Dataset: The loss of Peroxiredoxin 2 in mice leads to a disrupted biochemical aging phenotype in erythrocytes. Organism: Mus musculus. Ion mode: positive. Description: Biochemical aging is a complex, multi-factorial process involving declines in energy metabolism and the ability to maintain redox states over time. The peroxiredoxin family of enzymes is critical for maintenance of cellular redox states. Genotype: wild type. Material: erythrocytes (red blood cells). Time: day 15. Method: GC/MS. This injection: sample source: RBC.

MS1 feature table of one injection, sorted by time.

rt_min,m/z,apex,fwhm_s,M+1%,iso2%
5.32,146.2,1.3e5,2,-,-
5.32,66.1,9.7e4,2,-,-
5.32,117.1,9.3e4,2,-,-
5.32,50.9,1.9e5,2,-,-
5.32,187.9,1.4e5,1,-,-
5.32,114.9,1.1e5,1,-,-
5.32,191.1,9.6e4,2,-,-
5.32,106.1,9.2e4,1,-,-
5.32,216.2,8.8e4,1,21,-
5.32,63.1,7.1e4,2,-,-
5.33,65.1,3.0e5,1,-,-
5.33,78.1,2.6e5,1,-,-
5.33,105.0,2.4e5,2,-,-
5.33,119.1,1.4e5,2,-,-
5.33,79.1,1.1e5,1,-,-
5.33,199.2,1.1e5,2,-,-
5.33,104.0,1.1e5,2,-,-
5.33,55.2,1.1e5,1,-,-
5.33,57.2,1.0e5,2,-,-
5.33,103.1,9.0e4,1,-,-
5.33,89.1,8.9e4,2,-,-
5.33,52.1,8.5e4,2,-,-
5.33,64.1,8.4e4,2,-,-
5.33,53.1,7.6e4,1,-,-
5.33,51.2,1.5e5,2,-,-
5.33,56.1,1.1e5,3,-,-
5.33,68.1,8.5e4,3,-,-
5.34,206.2,9.7e4,1,-,-
5.35,206.5,1.4e5,1,-,-
5.35,145.7,7.3e4,2,-,-
5.38,68.2,7.5e4,2,-,-
5.38,144.2,2.7e5,1,-,-
5.38,202.3,9.1e4,1,-,-
5.40,163.0,8.2e4,1,-,-
5.40,211.0,7.5e4,2,-,-
5.40,322.1,7.0e4,1,20,-
5.42,248.9,8.9e4,2,-,-
5.42,96.0,8.5e4,3,-,-
5.42,211.0,6.8e4,1,-,-
5.42,220.3,1.8e5,2,-,-
5.42,144.2,1.3e5,1,-,-
5.42,261.0,9.4e4,1,-,-
5.42,150.0,9.2e4,2,-,-
5.42,204.1,6.7e4,2,-,-
5.42,276.4,6.7e4,1,-,-
5.42,232.1,2.9e5,1,22,-
5.42,191.1,2.8e5,2,-,-
5.42,252.2,2.8e5,1,21,7
5.42,205.3,2.4e5,1,-,-
5.42,100.0,2.3e5,1,-,-
5.42,189.2,2.0e5,1,-,-
5.42,159.2,2.0e5,1,-,-
5.42,227.2,1.9e5,1,-,-
5.42,206.1,1.8e5,2,-,-
5.42,192.1,1.7e5,2,-,-
5.42,130.1,1.5e5,1,-,-
5.42,155.0,1.4e5,1,-,-
5.42,76.1,1.4e5,2,-,-
5.42,340.3,1.4e5,1,32,16
5.42,116.2,1.3e5,2,-,-
5.42,224.3,1.3e5,2,-,-
5.42,245.2,1.3e5,1,-,-
5.42,171.2,1.2e5,1,-,-
5.42,59.1,1.2e5,2,-,-
5.42,219.2,1.2e5,1,-,-
5.42,102.0,1.2e5,1,-,-
5.42,145.2,1.1e5,2,-,-
5.42,158.2,1.1e5,1,-,-
5.42,190.1,1.0e5,2,-,-
5.42,117.1,1.0e5,1,-,-
5.42,174.1,9.6e4,1,-,-
5.42,149.1,9.5e4,2,-,-
5.42,132.1,9.1e4,1,-,-
5.42,170.3,7.7e4,1,-,-
5.42,86.1,7.0e4,2,-,-
5.42,195.2,6.8e4,1,-,-
5.43,133.1,2.8e5,1,11,12
5.43,193.1,2.2e5,1,23,-
5.43,168.2,1.9e5,1,-,-
5.43,131.1,1.7e5,1,-,-
5.43,115.8,1.1e5,1,-,-
5.43,251.2,6.4e4,1,-,-
5.44,55.0,9.8e4,3,-,-
5.45,56.1,2.1e5,3,-,-
5.45,267.1,8.6e4,2,-,-
5.45,84.1,2.6e5,2,-,-
5.45,99.1,1.5e5,2,-,-
5.45,98.3,6.9e4,2,-,-
5.46,70.1,2.5e5,2,-,-
5.46,85.5,8.1e4,2,-,-
5.46,71.1,2.8e5,3,-,-
5.46,86.2,2.6e5,1,-,-
5.46,100.0,9.6e4,2,-,-
5.47,128.1,8.4e4,2,-,-
5.47,57.2,7.6e4,2,-,-
5.49,211.1,1.4e5,1,-,-
5.49,281.2,1.8e5,2,-,-
5.49,193.1,9.9e4,3,-,-
5.50,198.2,9.6e4,1,17,-
5.50,280.8,1.0e5,2,-,-
